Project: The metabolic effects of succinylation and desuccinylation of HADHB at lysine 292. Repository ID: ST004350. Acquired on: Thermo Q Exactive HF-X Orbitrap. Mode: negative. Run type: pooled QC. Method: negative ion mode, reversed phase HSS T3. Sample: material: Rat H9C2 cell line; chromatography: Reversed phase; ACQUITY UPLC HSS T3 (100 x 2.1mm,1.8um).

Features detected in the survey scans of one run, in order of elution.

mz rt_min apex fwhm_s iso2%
341.9848 4.10 9.2e5 3 -
354.9585 4.12 3.0e6 6 -
323.0745 4.12 2.2e6 3 -
249.9865 4.12 1.7e6 5 -
256.9823 4.12 1.2e6 3 -
299.0304 4.12 1.1e6 3 -
499.0645 4.12 1.0e6 3 -
240.0426 4.13 5.1e6 6 -
239.0597 4.13 3.3e6 5 -
223.0289 4.13 1.4e6 5 -
229.0112 4.13 1.4e6 4 -
242.0397 4.13 1.3e6 5 -
238.9921 4.13 1.1e6 4 -
94.9795 4.13 1.0e6 5 -
203.0140 4.14 3.6e6 5 -
336.9491 4.14 1.3e6 5 -
297.2423 4.14 7.2e5 8 -
384.0486 4.15 3.6e6 5 -
149.0756 4.15 2.8e6 5 -
285.0747 4.15 2.3e6 5 -
223.0740 4.15 1.6e6 4 -
199.1330 4.15 1.2e6 109 -
169.0858 4.17 4.9e6 19 -
298.1474 4.17 2.3e6 4 -
353.1153 4.17 1.8e6 6 -
89.0266 4.17 1.4e6 4 -
284.2679 4.17 1.2e6 41 -
120.0372 4.18 2.6e6 285 -
547.9580 4.18 2.3e6 186 -
408.1264 4.18 2.0e6 4 -
390.1229 4.18 1.2e6 4 -
144.0440 4.19 5.1e6 5 -
238.0740 4.19 3.3e6 6 -
357.1134 4.19 1.8e6 5 -
98.0649 4.20 6.2e6 7 -
82.0700 4.20 4.0e6 6 -
125.6902 4.20 3.9e6 4 -
126.4311 4.20 3.9e6 4 -
486.1380 4.20 3.8e6 3 -
274.1040 4.20 3.7e6 4 -
124.0474 4.20 2.0e6 4 -
207.0570 4.20 1.9e6 6 -
291.0847 4.20 1.6e6 5 -
163.0392 4.20 1.5e6 26 -
350.1080 4.20 1.5e6 128 -
106.9796 4.20 1.2e6 83 -
151.0612 4.20 1.2e6 44 -
186.0159 4.21 4.4e6 7 -
224.0376 4.21 2.6e6 7 -
179.0701 4.21 1.6e6 7 -
222.0481 4.21 1.4e6 7 -
250.1442 4.21 1.1e6 12 -
162.8383 4.23 1.8e6 13 -
317.1231 4.23 1.4e6 4 -
351.0335 4.23 1.1e6 8 -
203.0312 4.24 4.4e6 7 -
178.9872 4.24 2.0e6 5 -
75.0077 4.24 1.3e6 5 -
93.0335 4.24 1.3e6 9 -
476.0927 4.24 8.9e5 7 -
132.8666 4.25 1.7e6 119 -
290.0664 4.25 1.4e6 9 -
243.1239 4.25 1.2e6 16 -
129.0910 4.25 9.0e5 19 -
288.1275 4.26 3.2e6 5 -
414.1315 4.26 1.5e6 8 -
302.1434 4.28 2.6e6 5 -
276.9741 4.28 2.1e6 5 -
145.0861 4.29 6.1e6 7 -
233.0845 4.29 8.6e5 11 -
372.1483 4.30 7.5e5 10 -
176.0919 4.30 7.1e5 8 -
278.9719 4.30 5.7e5 5 -
253.0919 4.30 5.6e5 6 -
224.0277 4.32 4.7e6 5 -
225.0246 4.32 3.0e6 5 -
227.0923 4.32 2.1e6 5 -
368.1075 4.32 1.1e6 4 -
134.9423 4.32 9.8e5 58 -
111.0805 4.32 7.7e5 5 -
152.0709 4.32 7.2e5 11 -
297.1332 4.32 6.2e5 10 -
225.0073 4.33 2.5e6 5 -
301.0602 4.33 2.2e6 5 -
273.4749 4.33 5.5e5 13 -
300.0223 4.33 4.8e5 4 -
116.9712 4.34 4.7e6 68 -
91.0542 4.34 9.8e5 4 -
215.1284 4.34 9.5e5 10 -
269.2114 4.34 9.0e5 17 -
247.0615 4.34 8.4e5 7 -
346.0549 4.34 7.6e5 15 -
191.0554 4.34 5.7e5 13 -
109.0285 4.34 4.8e5 11 -
98.9729 4.35 7.0e5 17 -
210.9300 4.35 6.8e5 14 -
240.0805 4.35 6.7e5 11 -
132.0293 4.35 6.0e5 14 -
239.0902 4.35 5.3e5 13 -
97.0647 4.35 5.1e5 15 -
427.0243 4.35 5.0e5 12 -
207.0223 4.37 1.3e6 4 -
213.0552 4.37 6.4e5 12 -
260.9754 4.37 6.2e5 14 -
164.8352 4.37 6.1e5 13 -
195.8101 4.37 5.6e5 9 -
213.1856 4.37 5.4e5 10 -
253.2170 4.37 4.5e5 15 -
212.9789 4.38 9.7e5 6 -
127.0139 4.38 5.0e5 14 -
243.0099 4.39 4.9e6 19 -
522.1580 4.39 1.6e6 4 -
446.1941 4.39 1.6e6 11 -
474.1444 4.39 8.9e5 4 -
176.9349 4.39 8.8e5 17 -
144.9908 4.39 6.5e5 13 -
252.4901 4.39 6.3e5 14 -
456.1092 4.39 6.3e5 6 -
606.0751 4.39 6.0e5 11 -
181.0088 4.39 5.4e5 12 -
155.0337 4.39 5.2e5 10 -
198.9745 4.39 4.5e5 7 -
171.0270 4.40 1.5e6 72 -
124.0061 4.40 1.0e6 17 -
216.1061 4.40 1.0e6 5 -
289.0095 4.40 8.1e5 15 -
165.0911 4.40 7.9e5 6 -
402.0099 4.40 6.7e5 8 -
267.0899 4.40 6.5e5 8 -
335.1094 4.40 6.4e5 6 -
295.1188 4.40 6.2e5 6 -
378.1078 4.40 5.9e5 5 -
186.1127 4.42 1.4e6 7 -
225.1124 4.42 8.7e5 16 -
102.0268 4.42 6.9e5 16 -
219.0657 4.42 6.2e5 8 -
130.0581 4.42 5.8e5 15 -
248.9794 4.42 5.0e5 6 -
126.9040 4.42 4.7e5 4 -
174.9463 4.42 4.4e5 15 -
178.9721 4.43 4.0e6 56 -
251.1104 4.43 1.2e6 4 -
338.1444 4.43 1.1e6 4 -
258.1704 4.43 9.0e5 3 -
269.2487 4.43 8.2e5 17 -
449.1492 4.43 7.5e5 4 -
411.1938 4.43 7.5e5 5 -
141.0910 4.43 6.5e5 17 -
121.0384 4.43 6.3e5 10 -
208.9302 4.43 5.8e5 14 -
103.0025 4.43 4.9e5 9 -
247.1911 4.43 4.9e5 4 -
177.0549 4.44 4.7e6 7 -
166.0135 4.44 4.2e6 7 -
587.2865 4.44 3.1e6 5 -
195.0646 4.44 1.3e6 6 -
427.1660 4.44 1.2e6 5 -
133.0647 4.44 1.1e6 8 -
245.1387 4.44 9.8e5 7 -
387.1499 4.44 9.5e5 5 -
625.2596 4.44 7.7e5 4 -
139.1116 4.44 6.8e5 8 -
265.1065 4.44 5.9e5 5 -
149.0234 4.44 5.5e5 8 -
133.0130 4.44 5.3e5 12 -
108.0444 4.44 4.5e5 11 -
113.0594 4.45 3.5e6 5 -
623.2593 4.45 2.3e6 4 -
179.0341 4.45 1.1e6 10 -
83.0240 4.45 1.0e6 5 -
196.0247 4.45 9.9e5 6 -
264.1275 4.45 9.2e5 3 -
602.2014 4.45 8.1e5 5 -
118.9258 4.45 7.0e5 15 -
266.0893 4.45 5.9e5 8 -
193.0497 4.45 5.8e5 9 -
94.9797 4.45 5.7e5 15 -
140.0345 4.45 5.5e5 12 -
123.0077 4.45 5.2e5 14 -
162.8929 4.45 5.0e5 13 -
87.0109 4.45 4.5e5 11 -
506.6910 4.47 5.9e6 5 -
223.0183 4.47 1.1e6 9 -
302.9848 4.47 1.0e6 5 -
353.0118 4.47 8.5e5 5 -
236.9702 4.47 7.0e5 16 -
327.1389 4.47 6.2e5 6 -
96.9626 4.47 6.2e5 7 -
285.1702 4.47 5.8e5 12 -
300.0257 4.48 6.4e5 6 -
116.0423 4.48 5.1e5 12 -
301.0227 4.48 5.0e5 3 -
94.9893 4.48 4.8e5 10 -
255.1228 4.49 1.4e6 10 -
125.0593 4.49 6.7e5 7 -
195.1017 4.49 6.4e5 13 -
294.1368 4.49 5.4e5 10 -
127.0506 4.49 4.5e5 13 -
207.1054 4.50 5.3e6 4 -
208.0067 4.50 2.4e6 4 -
